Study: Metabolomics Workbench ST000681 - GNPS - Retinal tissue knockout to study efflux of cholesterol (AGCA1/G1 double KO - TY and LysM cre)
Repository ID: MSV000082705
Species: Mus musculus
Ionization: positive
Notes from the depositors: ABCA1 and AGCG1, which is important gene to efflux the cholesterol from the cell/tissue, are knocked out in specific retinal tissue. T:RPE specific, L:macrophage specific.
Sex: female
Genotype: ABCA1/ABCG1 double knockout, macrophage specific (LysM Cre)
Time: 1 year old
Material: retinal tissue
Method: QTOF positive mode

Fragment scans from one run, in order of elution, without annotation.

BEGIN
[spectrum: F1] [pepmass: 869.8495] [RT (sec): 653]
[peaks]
moz=253.253 h=2
moz=579.535 h=40
moz=580.538 h=100
moz=581.541 h=100
moz=582.544 h=80
moz=867.049 h=2
moz=867.811 h=4
END

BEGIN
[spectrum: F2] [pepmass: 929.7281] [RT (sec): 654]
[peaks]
moz=869.829 h=6
moz=871.772 h=13
moz=887.745 h=100
moz=929.728 h=37
END

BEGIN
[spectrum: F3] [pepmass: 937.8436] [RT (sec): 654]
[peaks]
moz=88.114 h=9
moz=89.073 h=2
moz=579.533 h=4
moz=869.817 h=5
moz=871.764 h=46
moz=887.747 h=100
moz=929.729 h=87
moz=929.933 h=3
END

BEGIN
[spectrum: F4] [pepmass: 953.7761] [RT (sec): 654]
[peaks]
moz=579.534 h=6
moz=871.771 h=81
moz=887.738 h=50
moz=929.728 h=39
moz=929.894 h=3
moz=937.880 h=100
moz=953.766 h=54
END

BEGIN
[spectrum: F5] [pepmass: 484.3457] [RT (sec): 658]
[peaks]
moz=87.045 h=17
moz=101.062 h=52
moz=102.133 h=5
moz=203.132 h=26
moz=467.309 h=79
moz=484.350 h=100
END

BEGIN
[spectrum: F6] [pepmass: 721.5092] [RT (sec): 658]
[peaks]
moz=59.063 h=100
moz=337.236 h=34
moz=467.316 h=45
moz=484.322 h=97
moz=484.338 h=71
moz=484.371 h=31
moz=580.518 h=33
moz=580.541 h=33
moz=704.712 h=49
moz=704.772 h=86
END

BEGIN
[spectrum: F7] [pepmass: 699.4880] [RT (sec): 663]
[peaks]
moz=149.024 h=2
moz=369.355 h=7
moz=370.358 h=4
moz=419.319 h=3
moz=464.251 h=2
moz=464.305 h=2
moz=464.370 h=14
moz=579.535 h=19
moz=601.517 h=23
moz=699.488 h=100
END

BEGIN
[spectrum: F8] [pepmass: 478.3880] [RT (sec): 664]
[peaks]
moz=88.114 h=100
moz=352.361 h=3
moz=371.360 h=41
moz=478.389 h=25
END

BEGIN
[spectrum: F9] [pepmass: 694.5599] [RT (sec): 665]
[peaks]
moz=293.246 h=5
moz=369.352 h=36
moz=478.391 h=3
moz=579.535 h=43
moz=656.628 h=7
moz=661.588 h=100
END

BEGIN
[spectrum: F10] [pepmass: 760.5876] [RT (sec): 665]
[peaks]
moz=184.073 h=21
moz=293.248 h=2
moz=369.355 h=17
moz=478.389 h=3
moz=579.533 h=70
moz=656.628 h=3
moz=661.588 h=100
moz=694.539 h=13
moz=750.558 h=43
moz=760.579 h=68
END

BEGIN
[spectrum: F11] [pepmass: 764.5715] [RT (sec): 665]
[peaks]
moz=184.073 h=28
moz=369.353 h=11
moz=579.531 h=70
moz=623.502 h=6
moz=661.586 h=75
moz=694.525 h=10
moz=750.557 h=35
moz=760.581 h=100
moz=760.771 h=4
moz=764.563 h=26
END

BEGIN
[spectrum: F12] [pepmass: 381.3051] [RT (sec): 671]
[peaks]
moz=60.083 h=5
moz=102.128 h=100
moz=103.132 h=40
moz=149.024 h=2
END

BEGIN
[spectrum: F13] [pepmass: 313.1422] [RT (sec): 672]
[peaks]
moz=91.056 h=25
moz=149.024 h=100
moz=205.084 h=21
moz=226.985 h=7
moz=296.198 h=3
END

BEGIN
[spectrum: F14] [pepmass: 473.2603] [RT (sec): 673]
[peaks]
moz=59.063 h=29
moz=149.023 h=40
moz=205.087 h=19
moz=226.992 h=9
moz=313.124 h=5
moz=313.153 h=43
moz=313.215 h=10
moz=313.267 h=12
moz=413.264 h=16
moz=473.267 h=100
END

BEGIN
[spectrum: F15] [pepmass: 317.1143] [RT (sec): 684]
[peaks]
moz=88.115 h=4
moz=128.954 h=5
moz=226.996 h=15
moz=248.972 h=4
moz=249.950 h=8
moz=292.984 h=13
moz=299.164 h=3
moz=309.131 h=19
moz=309.214 h=39
moz=317.116 h=100
END

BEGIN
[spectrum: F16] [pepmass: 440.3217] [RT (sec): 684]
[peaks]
moz=115.078 h=8
moz=180.979 h=13
moz=198.989 h=28
moz=292.986 h=13
moz=309.231 h=16
moz=311.116 h=9
moz=317.115 h=100
moz=317.184 h=49
moz=423.242 h=17
moz=423.277 h=12
END

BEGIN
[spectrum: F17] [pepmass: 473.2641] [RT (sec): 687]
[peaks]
moz=59.064 h=31
moz=226.997 h=9
moz=321.203 h=7
moz=321.318 h=8
moz=337.213 h=33
moz=338.175 h=9
moz=338.223 h=93
moz=338.342 h=60
moz=413.265 h=14
moz=473.264 h=100
END

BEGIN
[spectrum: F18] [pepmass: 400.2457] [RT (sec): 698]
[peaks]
moz=88.113 h=60
moz=228.956 h=14
moz=301.141 h=6
moz=311.294 h=10
moz=318.121 h=10
moz=339.944 h=5
moz=359.093 h=7
moz=365.251 h=5
moz=382.316 h=8
moz=400.250 h=100
END

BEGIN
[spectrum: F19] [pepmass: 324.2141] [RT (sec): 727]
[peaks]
moz=59.052 h=25
moz=115.076 h=32
moz=149.023 h=31
moz=173.117 h=26
moz=241.120 h=21
moz=279.169 h=40
moz=282.182 h=19
moz=289.201 h=100
moz=307.174 h=34
moz=307.212 h=91
END

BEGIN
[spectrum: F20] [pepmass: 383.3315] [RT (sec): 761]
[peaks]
moz=145.102 h=2
moz=149.023 h=21
moz=157.104 h=3
moz=205.085 h=5
moz=225.169 h=2
moz=279.090 h=2
moz=279.164 h=5
moz=301.143 h=28
moz=365.325 h=2
moz=383.330 h=100
END

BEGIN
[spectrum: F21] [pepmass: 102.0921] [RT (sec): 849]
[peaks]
moz=58.070 h=6
moz=60.047 h=100
moz=60.084 h=22
moz=74.097 h=2
moz=102.094 h=28
END

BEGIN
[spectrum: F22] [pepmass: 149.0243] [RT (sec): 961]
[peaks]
moz=55.021 h=1
moz=65.041 h=16
moz=121.029 h=23
moz=149.024 h=100
END
